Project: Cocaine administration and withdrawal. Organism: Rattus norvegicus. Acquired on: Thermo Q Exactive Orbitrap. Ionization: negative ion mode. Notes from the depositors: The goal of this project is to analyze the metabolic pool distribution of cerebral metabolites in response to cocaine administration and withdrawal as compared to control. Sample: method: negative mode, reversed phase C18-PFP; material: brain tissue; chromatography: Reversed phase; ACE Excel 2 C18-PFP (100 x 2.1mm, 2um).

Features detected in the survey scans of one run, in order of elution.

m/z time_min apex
999.7 5.85 6.7e3
700.8 5.85 6.7e3
853.3 5.85 6.0e3
804.5 5.85 5.7e3
924.8 5.86 1.3e4
971.3 5.86 1.1e4
869.6 5.86 6.9e3
452.5 5.86 6.7e3
842.4 5.86 6.4e3
894.3 5.86 5.9e3
357.2 5.86 3.3e4
897.1 5.86 2.6e4
743.7 5.86 1.5e4
787.6 5.86 1.2e4
830.1 5.86 1.1e4
911.2 5.86 1.1e4
996.9 5.86 9.7e3
951.3 5.86 8.2e3
818.0 5.86 7.5e3
684.7 5.86 6.7e3
920.0 5.87 1.8e4
326.4 5.87 1.7e4
969.2 5.87 1.4e4
984.2 5.87 1.3e4
953.5 5.87 1.1e4
973.4 5.87 1.1e4
921.9 5.87 1.0e4
808.5 5.87 8.5e3
653.6 5.87 7.9e3
840.4 5.87 6.3e3
948.6 5.87 6.0e3
747.9 5.87 6.0e3
779.5 5.87 5.6e3
904.3 5.88 3.6e4
887.2 5.88 3.0e4
967.7 5.88 1.8e4
786.6 5.88 1.4e4
899.1 5.88 1.3e4
961.3 5.88 1.1e4
917.2 5.88 1.0e4
994.7 5.88 1.0e4
627.4 5.88 1.0e4
692.9 5.88 1.0e4
749.6 5.88 8.8e3
606.2 5.88 8.3e3
754.5 5.88 8.1e3
818.5 5.88 8.1e3
398.6 5.88 7.4e3
620.0 5.88 6.8e3
825.6 5.88 6.3e3
950.4 5.88 6.3e3
980.5 5.89 2.4e4
786.3 5.89 1.4e4
420.9 5.89 1.1e4
926.5 5.89 1.1e4
691.7 5.89 1.1e4
956.4 5.89 1.0e4
935.3 5.89 8.9e3
709.5 5.89 8.5e3
395.2 5.89 7.4e3
665.7 5.89 6.2e3
394.4 5.89 5.7e3
582.1 5.89 3.2e4
954.9 5.89 1.5e4
687.8 5.89 1.2e4
690.8 5.89 1.1e4
791.7 5.89 9.7e3
819.2 5.89 8.7e3
983.7 5.89 8.7e3
733.6 5.89 8.4e3
826.5 5.89 8.3e3
466.3 5.89 7.2e3
607.1 5.89 6.5e3
566.5 5.89 6.3e3
596.0 5.90 3.3e4
923.9 5.90 2.0e4
643.1 5.90 1.7e4
369.4 5.90 1.4e4
596.7 5.90 1.3e4
686.6 5.90 1.1e4
776.5 5.90 7.9e3
658.0 5.90 7.8e3
747.4 5.90 7.1e3
682.5 5.90 6.4e3
382.3 5.91 1.9e4
919.0 5.91 1.4e4
626.4 5.91 1.3e4
940.4 5.91 1.2e4
845.6 5.91 1.1e4
936.9 5.91 1.1e4
881.6 5.91 1.0e4
433.3 5.92 1.9e4
943.7 5.92 1.6e4
337.4 5.92 1.5e4
719.6 5.92 1.4e4
908.5 5.92 9.5e3
569.3 5.92 9.4e3
735.6 5.92 8.9e3
752.5 5.92 8.5e3
475.4 5.92 7.9e3
955.7 5.92 7.3e3
880.6 5.92 6.1e3
821.2 5.92 6.0e3
570.0 5.92 3.5e4
891.2 5.92 2.7e4
676.7 5.92 1.6e4
309.3 5.92 1.2e4
960.0 5.92 1.1e4
341.2 5.92 9.8e3
734.6 5.92 9.6e3
694.4 5.92 9.5e3
870.9 5.92 8.1e3
995.7 5.92 7.6e3
396.9 5.93 2.2e4
857.5 5.93 1.2e4
541.5 5.93 1.1e4
907.3 5.93 8.4e3
868.2 5.93 8.0e3
336.4 5.93 7.7e3
682.8 5.93 6.5e3
644.5 5.93 6.1e3
914.7 5.94 2.5e4
742.7 5.94 2.2e4
881.1 5.94 1.6e4
817.4 5.94 1.4e4
924.5 5.94 1.3e4
978.9 5.94 1.3e4
923.2 5.94 1.0e4
685.6 5.94 9.9e3
542.1 5.94 9.8e3
993.6 5.94 9.4e3
512.4 5.94 8.0e3
840.5 5.94 7.9e3
854.6 5.94 7.8e3
932.1 5.94 7.3e3
656.1 5.94 7.2e3
608.1 5.94 6.9e3
698.8 5.94 6.3e3
949.9 5.94 5.9e3
945.5 5.95 2.9e4
981.0 5.95 1.9e4
790.6 5.95 1.8e4
885.9 5.95 1.5e4
917.6 5.95 1.5e4
838.5 5.95 1.0e4
606.7 5.95 7.8e3
895.4 5.95 7.8e3
796.0 5.95 7.2e3
775.7 5.95 6.9e3
956.6 5.95 6.4e3
609.1 5.95 6.3e3
413.1 5.95 6.2e3
672.7 5.95 2.2e4
948.1 5.95 1.3e4
731.7 5.95 1.3e4
935.9 5.95 1.1e4
389.2 5.95 1.1e4
961.0 5.95 1.0e4
684.7 5.95 1.0e4
867.2 5.95 9.9e3
729.6 5.95 9.9e3
655.6 5.95 9.8e3
941.2 5.95 9.3e3
418.5 5.95 9.3e3
419.1 5.95 8.7e3
801.6 5.95 7.8e3
629.5 5.95 6.8e3
668.1 5.95 6.5e3
727.7 5.95 6.4e3
758.2 5.95 5.7e3
900.4 5.96 2.8e4
658.9 5.96 2.6e4
896.6 5.96 2.3e4
421.9 5.96 1.9e4
473.4 5.96 1.1e4
423.0 5.96 1.0e4
838.0 5.96 1.0e4
996.1 5.96 1.0e4
703.0 5.96 8.2e3
375.7 5.97 1.7e4
299.3 5.97 1.6e4
962.2 5.97 1.6e4
958.9 5.97 1.4e4
762.7 5.97 1.2e4
406.5 5.97 1.0e4
405.4 5.97 1.0e4
441.0 5.97 8.9e3
973.6 5.97 8.7e3
936.3 5.97 8.7e3
472.6 5.97 8.3e3
602.7 5.97 6.2e3
933.0 5.97 6.1e3
887.4 5.97 3.1e4
930.3 5.97 2.7e4
986.9 5.97 2.0e4
906.3 5.97 1.8e4
898.2 5.97 1.7e4
953.1 5.97 1.2e4
795.5 5.97 1.1e4
754.8 5.97 9.4e3
